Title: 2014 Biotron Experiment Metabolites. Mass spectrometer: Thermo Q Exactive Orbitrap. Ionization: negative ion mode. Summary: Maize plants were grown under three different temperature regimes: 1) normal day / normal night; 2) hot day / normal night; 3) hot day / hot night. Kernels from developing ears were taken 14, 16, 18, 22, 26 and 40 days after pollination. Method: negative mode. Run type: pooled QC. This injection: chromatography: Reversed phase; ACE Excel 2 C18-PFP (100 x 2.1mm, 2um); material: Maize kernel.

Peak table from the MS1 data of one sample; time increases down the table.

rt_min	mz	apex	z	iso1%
17.03	188.936	1.9e5	-	-
17.03	150.947	1.8e5	-	-
17.03	185.937	1.7e5	-	-
17.03	222.078	1.7e5	-	-
17.03	98.012	1.5e5	-	-
17.03	125.929	1.3e5	-	-
17.03	112.004	1.3e5	-	-
17.03	219.042	1.2e5	-	-
17.03	389.192	1.1e5	-	-
17.04	153.020	4.7e5	-	-
17.04	192.031	4.6e5	-	-
17.04	84.008	4.2e5	-	-
17.04	168.056	3.5e5	-	-
17.04	193.039	3.4e5	-	-
17.04	212.937	3.1e5	-	-
17.04	180.044	3.0e5	-	-
17.04	164.025	3.0e5	-	-
17.04	166.028	2.2e5	-	-
17.04	178.955	1.8e5	-	-
17.04	111.937	1.6e5	-	-
17.04	218.047	1.5e5	-	-
17.04	194.059	1.4e5	-	-
17.04	78.009	1.1e5	-	-
17.04	166.041	4.8e5	-	-
17.04	153.033	4.6e5	-	-
17.04	138.010	4.3e5	-	-
17.04	152.025	3.3e5	-	-
17.04	193.052	3.3e5	-	-
17.04	191.036	2.7e5	-	-
17.04	179.023	2.3e5	-	-
17.04	220.062	2.2e5	-	-
17.04	178.028	1.9e5	-	-
17.04	207.055	1.8e5	-	-
17.04	192.044	1.5e5	-	-
17.04	204.031	1.5e5	-	-
17.04	151.017	1.5e5	-	-
17.04	79.006	1.4e5	-	-
17.04	205.051	1.4e5	-	-
17.05	118.030	1.2e5	-	-
17.05	207.067	1.1e5	-	-
17.05	191.950	7.4e4	-	-
17.06	118.017	1.3e5	-	-
17.06	154.931	7.1e4	-	-
17.06	126.022	3.9e5	-	-
17.06	129.046	3.6e5	-	-
17.06	122.965	2.2e5	-	-
17.06	116.033	2.0e5	-	-
17.06	169.047	1.2e5	-	-
17.06	124.924	8.5e4	-	-
17.06	149.945	6.3e4	-	-
17.07	166.955	2.6e5	-	-
17.07	80.974	2.5e5	-	-
17.07	109.934	2.3e5	-	-
17.07	129.029	2.2e5	-	-
17.07	93.045	1.8e5	-	-
17.07	149.940	1.4e5	-	-
17.07	116.038	1.1e5	-	-
17.07	83.001	1.0e5	-	-
17.07	147.948	9.4e4	-	-
17.07	122.025	8.9e4	-	-
17.07	173.023	8.3e4	-	-
17.07	184.942	6.7e4	-	-
17.07	120.033	2.5e5	-	-
17.07	112.015	1.5e5	-	-
17.07	162.982	8.4e4	-	-
17.08	180.019	6.0e4	-	-
17.08	115.993	4.9e4	-	-
17.09	82.971	1.3e5	-	-
17.09	90.000	4.5e4	-	-
17.09	76.006	1.7e5	-	-
17.09	139.017	1.1e5	-	-
17.09	114.022	7.9e4	-	-
17.09	189.021	7.6e4	-	-
17.09	147.007	6.2e4	-	-
17.10	112.006	3.0e5	-	-
17.10	145.004	5.9e4	-	-
17.10	177.033	5.5e4	-	-
17.10	179.049	5.5e4	-	-
17.10	170.043	4.2e4	-	-
17.10	126.022	3.4e5	-	-
17.10	147.020	3.1e5	-	-
17.10	130.017	2.7e5	-	-
17.10	108.033	7.2e4	-	-
17.10	105.016	5.8e4	-	-
17.10	190.041	5.8e4	-	-
17.10	205.026	4.8e4	-	-
17.11	165.033	8.4e4	-	-
17.11	166.024	6.1e4	-	-
17.11	203.036	4.9e4	-	-
17.11	139.030	3.0e5	-	-
17.11	167.950	8.0e4	-	-
17.11	114.031	7.0e4	-	-
17.11	198.054	6.2e4	-	-
17.11	163.955	6.1e4	-	-
17.11	80.033	6.1e4	-	-
17.11	143.061	5.3e4	-	-
17.11	110.942	5.3e4	-	-
17.12	87.019	3.3e5	-	-
17.12	128.038	2.8e5	-	-
17.12	128.002	4.4e4	-	-
17.12	150.009	4.2e4	-	-
17.12	133.945	4.8e5	-	-
17.12	124.944	3.6e5	-	-
17.12	137.014	2.0e5	-	-
17.12	119.942	1.5e5	-	-
17.12	124.006	7.8e4	-	-
17.12	122.025	6.7e4	-	-
17.12	148.955	6.7e4	-	-
17.12	164.013	6.6e4	-	-
17.12	125.014	6.2e4	-	-
17.12	180.039	6.1e4	-	-
17.12	103.920	5.8e4	-	-
17.12	123.960	5.3e4	-	-
17.12	130.024	5.0e4	-	-
17.12	134.953	4.7e4	-	-
17.13	154.016	7.3e4	-	-
17.13	114.022	9.0e4	-	-
17.13	100.006	7.3e4	-	-
17.14	138.960	8.2e4	-	-
17.14	138.937	6.3e4	-	-
17.14	124.953	5.2e4	-	-
17.15	131.025	2.0e5	-	-
17.15	147.960	1.2e5	-	-
17.15	140.939	7.2e4	-	-
17.16	112.019	1.2e5	-	-
17.16	138.947	5.4e4	-	-
17.16	175.026	4.1e4	-	-
17.16	146.031	3.8e4	-	-
17.16	148.003	3.7e4	-	-
17.16	127.026	3.5e4	-	-
17.17	169.035	3.7e4	-	-
17.17	100.006	6.7e4	-	-
17.18	113.928	4.5e4	-	-
17.18	121.047	3.6e4	-	-
17.18	173.937	3.3e4	-	-
17.18	147.039	3.3e4	-	-
17.18	114.043	3.3e4	-	-
17.19	128.038	1.8e5	-	-
17.19	125.953	3.9e4	-	-
17.20	115.051	1.3e5	-	-
17.24	116.022	4.0e4	-	-
17.27	122.025	5.2e4	-	-
17.27	136.028	4.0e4	-	-
17.28	139.030	1.6e5	-	-
17.28	112.019	7.4e4	-	-
17.28	124.006	5.4e4	-	-
17.29	125.014	5.9e4	-	-
17.29	122.025	4.8e4	-	-
17.32	122.025	3.9e4	-	-
17.35	125.014	4.2e4	-	-
17.38	153.033	1.3e5	-	-
17.40	122.025	3.8e4	-	-
17.42	153.033	1.4e5	-	-
17.42	139.017	5.4e4	-	-
17.42	125.014	5.2e4	-	-
17.42	122.025	3.8e4	-	-
17.43	125.014	4.9e4	-	-
17.43	124.006	3.9e4	-	-
17.45	89.010	6.0e4	-	-
17.45	153.033	1.4e5	-	-
17.46	135.042	1.2e5	-	-
17.47	139.017	6.0e4	-	-
